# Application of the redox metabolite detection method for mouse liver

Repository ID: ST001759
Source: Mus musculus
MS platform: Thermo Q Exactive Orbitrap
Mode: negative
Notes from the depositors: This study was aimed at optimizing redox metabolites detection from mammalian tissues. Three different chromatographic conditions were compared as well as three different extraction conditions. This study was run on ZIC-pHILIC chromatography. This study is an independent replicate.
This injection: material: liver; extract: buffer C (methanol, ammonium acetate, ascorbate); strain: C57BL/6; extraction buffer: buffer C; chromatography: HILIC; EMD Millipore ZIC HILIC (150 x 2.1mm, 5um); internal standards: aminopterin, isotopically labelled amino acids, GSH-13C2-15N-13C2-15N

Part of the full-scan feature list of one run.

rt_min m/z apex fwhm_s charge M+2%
10.50 224.916 3.1e4 4 - -
10.50 219.062 3.0e4 11 - -
10.50 199.134 2.8e4 28 - -
10.50 310.979 2.7e4 8 - -
10.50 564.977 2.6e4 8 - -
10.50 107.050 2.5e4 33 - -
10.50 488.981 2.3e4 9 - -
10.50 403.074 2.2e4 5 - -
10.51 445.017 1.7e5 9 1 -
10.51 373.102 2.6e4 9 - -
10.51 379.930 2.6e4 14 - -
10.53 259.971 8.0e4 11 - -
10.53 312.994 6.6e4 12 - -
10.53 288.997 6.5e4 12 - -
10.53 357.948 5.8e4 12 - -
10.53 159.103 2.7e4 15 - -
10.53 248.978 2.5e4 9 - -
10.53 334.047 2.2e4 13 - -
10.55 337.078 5.7e4 15 - -
10.55 330.953 2.2e4 15 - -
10.57 317.033 1.4e5 4 1 -
10.57 286.060 1.3e5 5 - -
10.57 237.989 1.2e5 11 - -
10.57 335.043 1.2e5 10 - -
10.57 393.049 9.8e4 9 1 -
10.57 333.027 9.3e4 13 1 -
10.57 351.038 9.1e4 13 1 -
10.57 116.007 7.5e4 20 - -
10.57 326.989 7.3e4 10 - -
10.57 177.004 7.0e4 15 - -
10.57 133.009 6.6e4 11 - -
10.57 133.019 6.0e4 11 - -
10.57 375.038 5.7e4 4 - -
10.57 307.008 3.7e4 10 - -
10.57 427.055 3.6e4 9 - -
10.57 337.059 3.6e4 11 - -
10.57 316.036 3.6e4 6 - -
10.57 232.903 3.4e4 15 - -
10.57 361.022 3.3e4 4 - -
10.57 489.042 3.1e4 5 - -
10.57 395.028 3.1e4 8 - -
10.57 314.993 3.0e4 11 - -
10.57 168.013 3.0e4 9 - -
10.57 261.007 3.0e4 9 - -
10.57 377.054 2.9e4 7 - -
10.57 319.012 2.6e4 11 - -
10.57 441.180 2.3e4 4 - -
10.57 332.031 2.3e4 11 - -
10.57 379.033 2.3e4 9 - -
10.59 350.042 2.5e4 12 - -
10.59 444.033 2.3e4 14 - -
10.59 455.925 2.3e4 9 - -
10.60 198.918 1.6e5 20 - -
10.60 135.019 1.5e5 15 - -
10.60 133.020 1.0e5 15 - -
10.60 420.022 8.2e4 10 - -
10.60 158.925 8.1e4 13 - -
10.60 98.974 7.3e4 18 - -
10.60 136.962 6.4e4 28 - -
10.60 136.950 5.4e4 13 - -
10.60 412.870 3.9e4 12 - -
10.60 96.960 3.7e4 11 - -
10.60 330.871 3.7e4 14 - -
10.60 196.951 3.6e4 11 - -
10.60 421.006 3.1e4 13 - -
10.60 652.803 2.8e4 14 - -
10.60 451.050 2.8e4 13 - -
10.60 314.880 2.7e4 12 - -
10.60 456.846 2.6e4 15 - -
10.60 170.997 2.6e4 15 - -
10.60 330.880 2.3e4 12 - -
10.60 316.910 2.2e4 9 - -
10.62 414.847 7.9e4 10 - -
10.62 512.823 6.2e4 10 - -
10.62 436.828 3.2e4 12 - -
10.64 174.947 1.8e5 37 - -
10.64 275.022 1.6e5 10 1 -
10.64 334.880 1.5e5 11 - -
10.64 434.865 1.3e5 15 - -
10.64 476.959 1.2e5 13 - -
10.64 118.952 1.0e5 42 - -
10.64 168.991 1.0e5 15 - -
10.64 152.927 9.7e4 39 - -
10.64 268.983 6.5e4 12 - -
10.64 534.804 5.7e4 8 - -
10.64 238.977 4.1e4 8 - -
10.64 454.839 4.0e4 13 - -
10.64 526.824 4.0e4 13 - -
10.64 416.967 4.0e4 11 - -
10.64 291.012 4.0e4 13 - -
10.64 274.025 3.7e4 10 - -
10.64 214.883 3.7e4 20 - -
10.64 428.847 3.6e4 12 - -
10.64 157.051 2.9e4 28 - -
10.64 454.977 2.9e4 10 - -
10.64 423.162 2.7e4 9 - -
10.64 409.146 2.6e4 9 - -
10.64 309.174 2.5e4 11 - -
10.64 163.113 2.5e4 20 - -
10.64 437.177 2.5e4 11 - -
10.64 694.898 2.3e4 13 - -
10.64 390.901 2.3e4 7 - -
10.64 510.859 2.3e4 7 - -
10.66 453.066 1.2e5 12 1 -
10.66 519.052 8.7e4 10 - -
10.66 532.842 7.4e4 13 - -
10.66 252.973 3.6e4 15 - -
10.66 554.825 2.9e4 14 - -
10.68 409.044 1.8e5 15 1 -
10.68 261.038 1.3e5 13 - -
10.68 336.888 1.1e5 15 - -
10.68 236.903 9.7e4 13 - -
10.68 309.047 9.1e4 4 - -
10.68 238.911 4.6e4 23 - -
10.68 408.047 4.6e4 14 - -
10.68 574.937 4.5e4 12 - -
10.68 424.042 4.2e4 10 - -
10.68 435.055 4.0e4 9 - -
10.68 431.037 3.2e4 8 - -
10.68 478.922 2.9e4 8 - -
10.68 630.821 2.7e4 10 - -
10.68 359.015 2.3e4 7 - -
10.70 378.982 1.2e5 12 - -
10.70 596.918 3.4e4 14 - -
10.70 404.061 3.2e4 8 - -
10.70 377.014 3.1e4 9 - -
10.71 425.039 1.9e5 15 1 -
10.71 467.045 1.3e5 15 - -
10.71 348.026 8.6e4 10 - -
10.71 601.140 7.2e4 21 - -
10.71 356.862 4.9e4 14 - -
10.71 475.030 4.5e4 9 - -
10.71 274.141 4.4e4 10 - -
10.71 473.170 4.4e4 28 - -
10.71 220.900 4.3e4 6 - -
10.71 312.978 3.1e4 15 - -
10.71 426.914 2.7e4 11 - -
10.71 475.047 2.6e4 13 - -
10.71 498.940 2.6e4 13 - -
10.71 254.875 2.4e4 11 - -
10.71 213.143 2.3e4 15 - -
10.71 355.071 2.2e4 20 - -
10.75 307.115 2.0e5 5 - -
10.75 323.029 1.5e5 4 1 -
10.75 351.057 1.4e5 7 - -
10.75 250.093 1.4e5 5 - -
10.75 308.099 1.1e5 7 - -
10.75 606.075 9.2e4 4 - -
10.75 309.047 8.6e4 4 - -
10.75 438.102 7.9e4 5 - -
10.75 146.046 7.5e4 9 - -
10.75 96.977 7.5e4 7 - -
10.75 468.130 7.0e4 5 - -
10.75 332.063 6.8e4 5 - -
10.75 375.038 6.6e4 9 - -
10.75 321.131 6.3e4 5 - -
10.75 290.088 6.3e4 5 - -
10.75 448.114 5.8e4 7 - -
10.75 142.051 5.0e4 28 - -
10.75 410.063 5.0e4 12 - -
10.75 72.993 4.9e4 39 - -
10.75 430.103 4.5e4 7 - -
10.75 141.019 4.3e4 50 - -
10.75 127.004 4.2e4 11 - -
10.75 294.984 4.1e4 7 - -
10.75 174.017 4.0e4 24 - -
10.75 177.041 3.3e4 13 - -
10.75 125.061 3.1e4 31 - -
10.75 108.046 2.7e4 13 - -
10.75 519.127 2.6e4 5 - -
10.75 131.072 2.6e4 79 - -
10.75 501.132 2.4e4 7 - -
10.77 411.059 1.9e5 12 1 -
10.77 288.120 3.3e4 9 - -
10.79 328.938 1.3e5 20 - -
10.79 221.060 6.7e4 18 - -
10.79 406.032 6.4e4 25 - -
10.79 346.948 5.8e4 22 - -
10.79 446.933 5.5e4 18 - -
10.79 159.030 3.2e4 13 - -
10.79 114.020 2.4e4 24 - -
10.79 566.893 2.4e4 4 - -
10.79 468.048 2.2e4 13 - -
10.81 549.062 5.3e4 11 - -
10.81 489.027 4.3e4 12 - -
10.81 544.909 2.2e4 11 - -
10.82 326.974 2.0e5 19 1 -
10.82 199.001 1.1e5 15 - -
10.82 348.956 9.1e4 22 - -
10.82 408.993 8.7e4 14 1 -
10.82 503.162 5.6e4 24 - -
10.82 506.969 4.3e4 14 - -
10.82 160.962 3.8e4 13 - -
10.82 90.028 3.7e4 125 - -
10.82 86.025 3.5e4 84 - -
10.82 192.920 3.5e4 9 - -
10.82 194.082 3.4e4 351 - -
10.82 185.119 3.3e4 70 - -
10.82 103.004 3.0e4 24 - -
10.82 157.051 2.9e4 20 - -
